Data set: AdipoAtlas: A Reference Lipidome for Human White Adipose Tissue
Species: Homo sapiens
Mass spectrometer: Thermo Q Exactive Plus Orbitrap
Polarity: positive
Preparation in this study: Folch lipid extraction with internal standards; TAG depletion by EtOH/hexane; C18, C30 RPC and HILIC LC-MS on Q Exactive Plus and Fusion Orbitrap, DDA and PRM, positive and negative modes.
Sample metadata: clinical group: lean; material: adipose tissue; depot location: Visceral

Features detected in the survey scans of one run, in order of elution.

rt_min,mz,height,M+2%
13.80,205.120,7.2e5,-
13.80,272.162,7.1e5,-
13.80,169.145,7.0e5,-
13.80,208.156,7.0e5,-
13.80,270.147,6.9e5,-
13.80,221.151,6.8e5,-
13.80,197.104,6.6e5,-
13.80,256.131,6.6e5,-
13.80,247.167,6.4e5,-
13.80,207.124,6.2e5,-
13.80,232.156,6.1e5,-
13.80,152.093,6.0e5,-
13.80,171.124,6.0e5,-
13.80,210.135,5.9e5,-
13.80,247.131,5.8e5,-
13.80,224.115,5.8e5,-
13.80,166.134,5.4e5,-
13.80,205.145,5.4e5,-
13.80,260.162,5.3e5,-
13.80,244.131,5.2e5,-
13.80,233.115,5.1e5,-
13.80,154.134,5.1e5,-
13.80,196.120,5.0e5,-
13.80,284.162,4.9e5,-
13.80,234.135,4.9e5,-
13.81,167.129,2.8e6,-
13.81,157.975,2.1e6,-
13.81,181.029,1.9e6,-
13.81,199.999,1.3e6,-
13.81,159.970,9.8e5,-
13.81,158.013,9.2e5,-
13.81,165.051,9.1e5,-
13.81,175.986,7.1e5,-
13.81,170.093,6.6e5,-
13.81,183.062,6.1e5,-
13.81,158.973,5.6e5,-
13.81,158.154,4.9e5,-
13.85,160.075,1.1e6,-
13.85,214.095,6.8e5,-
13.86,181.145,7.3e5,-
13.86,166.117,5.6e5,-
13.87,160.075,1.0e6,11
13.87,214.109,9.0e5,-
13.88,160.087,1.5e6,-
13.89,200.997,3.6e6,-
13.89,157.975,3.5e6,-
13.89,181.029,2.3e6,-
13.89,199.999,1.9e6,-
13.89,165.051,1.2e6,-
13.89,158.013,1.2e6,-
13.89,158.973,8.7e5,-
13.89,183.062,8.7e5,-
13.96,170.071,6.3e5,-
13.96,157.076,6.2e5,-
13.96,184.087,5.4e5,-
13.96,186.103,5.0e5,-
13.98,160.075,1.0e6,-
13.98,214.095,8.0e5,-
13.98,162.090,7.0e5,-
13.99,186.996,9.5e5,-
13.99,200.005,7.8e5,-
13.99,233.915,6.5e5,-
13.99,235.913,5.7e5,-
14.00,181.029,2.9e6,-
14.00,165.051,1.2e6,-
14.02,214.085,8.6e5,-
14.03,231.136,1.6e6,-
14.03,162.103,1.5e6,-
14.03,214.109,8.4e5,-
14.03,230.140,7.6e5,-
14.03,203.129,7.5e5,-
14.03,245.151,7.2e5,-
14.03,181.145,7.0e5,-
14.03,258.147,6.0e5,-
14.03,205.120,6.0e5,-
14.03,270.146,5.4e5,-
14.03,166.134,4.9e5,-
14.04,220.156,5.3e5,-
14.05,202.975,7.3e5,-
14.05,164.921,5.9e5,-
14.07,155.974,5.5e5,-
14.07,197.001,5.1e5,-
14.08,159.970,1.7e6,-
14.08,158.013,1.2e6,-
14.08,158.973,8.4e5,-
14.08,218.949,4.9e5,-
14.09,199.999,1.5e6,-
14.11,214.084,8.3e5,-
14.21,160.075,9.6e5,-
14.22,176.093,3.0e6,-
14.22,204.125,2.8e6,-
14.22,167.129,2.8e6,-
14.22,169.109,2.7e6,-
14.22,158.093,2.7e6,-
14.22,152.082,2.5e6,-
14.22,179.129,2.2e6,-
14.22,206.140,2.0e6,-
14.22,188.093,1.9e6,-
14.22,152.118,1.9e6,28
14.22,164.093,1.7e6,-
14.22,231.136,1.7e6,-
14.22,216.125,1.5e6,-
14.22,180.125,1.5e6,-
14.22,194.140,1.4e6,-
14.22,166.098,1.4e6,-
14.22,219.136,1.3e6,15
14.22,191.129,1.3e6,37
14.22,166.109,1.2e6,-
14.22,206.104,1.2e6,-
14.22,183.088,1.2e6,-
14.22,155.129,1.2e6,-
14.22,218.140,1.2e6,14
14.22,214.109,1.2e6,-
14.22,208.120,1.2e6,-
14.22,233.151,1.1e6,-
14.22,187.098,1.1e6,-
14.22,183.124,1.0e6,-
14.22,243.136,9.6e5,-
14.22,194.104,9.3e5,-
14.22,168.113,9.2e5,-
14.22,245.151,9.1e5,-
14.22,184.108,9.0e5,-
14.22,170.093,8.9e5,-
14.22,155.093,8.7e5,-
14.22,181.145,8.4e5,-
14.22,223.119,8.2e5,-
14.22,218.104,8.2e5,-
14.22,220.120,7.8e5,-
14.22,203.104,7.6e5,-
14.22,168.077,7.5e5,-
14.22,156.113,7.4e5,-
14.22,195.124,7.4e5,-
14.22,205.120,7.3e5,-
14.22,220.156,7.2e5,-
14.22,230.140,7.1e5,-
14.22,215.104,7.1e5,-
14.22,222.135,7.1e5,-
14.22,197.104,6.8e5,-
14.22,204.088,6.7e5,-
14.22,209.104,6.7e5,-
14.22,270.146,6.6e5,-
14.22,241.120,6.5e5,-
14.22,193.145,6.4e5,-
14.22,185.104,6.3e5,-
14.22,258.147,6.1e5,-
14.22,207.124,6.1e5,-
14.22,256.131,6.0e5,-
14.22,208.156,5.8e5,-
14.22,162.078,5.7e5,-
14.22,225.135,5.7e5,-
14.22,169.145,5.6e5,-
14.22,227.104,5.5e5,-
14.22,195.088,5.5e5,-
14.22,257.151,5.5e5,-
14.22,152.093,5.4e5,-
14.22,247.167,5.3e5,-
14.22,166.134,5.2e5,-
14.22,211.119,5.1e5,-
14.23,229.120,1.1e6,-
14.25,158.013,1.3e6,-
14.25,175.985,1.2e6,-
14.25,158.973,9.0e5,-
14.28,155.974,1.2e6,-
14.28,197.001,1.1e6,-
14.30,220.156,6.3e5,-
14.30,158.013,1.1e6,-
14.31,181.029,3.7e6,-
14.31,199.999,2.2e6,-
14.31,165.051,1.6e6,-
14.31,186.996,1.0e6,-
14.31,183.062,9.0e5,-
14.31,202.994,8.4e5,-
14.31,268.999,8.3e5,-
14.31,202.975,6.8e5,-
14.31,164.921,5.1e5,-
14.31,233.915,4.9e5,-
14.34,200.093,2.1e6,-
14.34,160.075,1.2e6,-
14.34,162.090,8.7e5,-
14.34,214.085,5.6e5,-
14.39,160.075,9.2e5,-
14.39,214.085,6.1e5,-
14.44,219.135,1.0e6,-
14.44,193.145,5.8e5,-
14.44,208.156,5.7e5,-
14.44,272.162,5.0e5,-
14.46,181.029,1.8e6,-
14.48,217.120,2.7e6,-
14.48,223.119,6.1e5,-
14.49,186.078,5.3e5,-
14.49,157.076,7.5e5,-
14.49,174.103,7.4e5,-
14.49,159.092,5.7e5,-
14.49,169.076,5.5e5,-
14.49,197.082,4.9e5,-
14.51,214.085,7.3e5,-
14.54,160.075,1.3e6,-
14.63,155.974,8.6e5,-
14.64,162.090,6.6e5,-
14.65,214.085,8.4e5,-
14.67,160.075,1.2e6,-
14.69,155.974,9.1e5,-
14.69,197.001,7.9e5,-
14.69,162.090,7.7e5,-
14.71,181.029,1.8e6,-
14.81,162.090,6.3e5,-
14.82,160.075,1.3e6,10
14.89,181.029,2.4e6,-
14.89,165.051,1.1e6,-
14.89,200.005,6.6e5,-
14.94,199.098,6.5e5,-
14.94,155.061,4.9e5,-
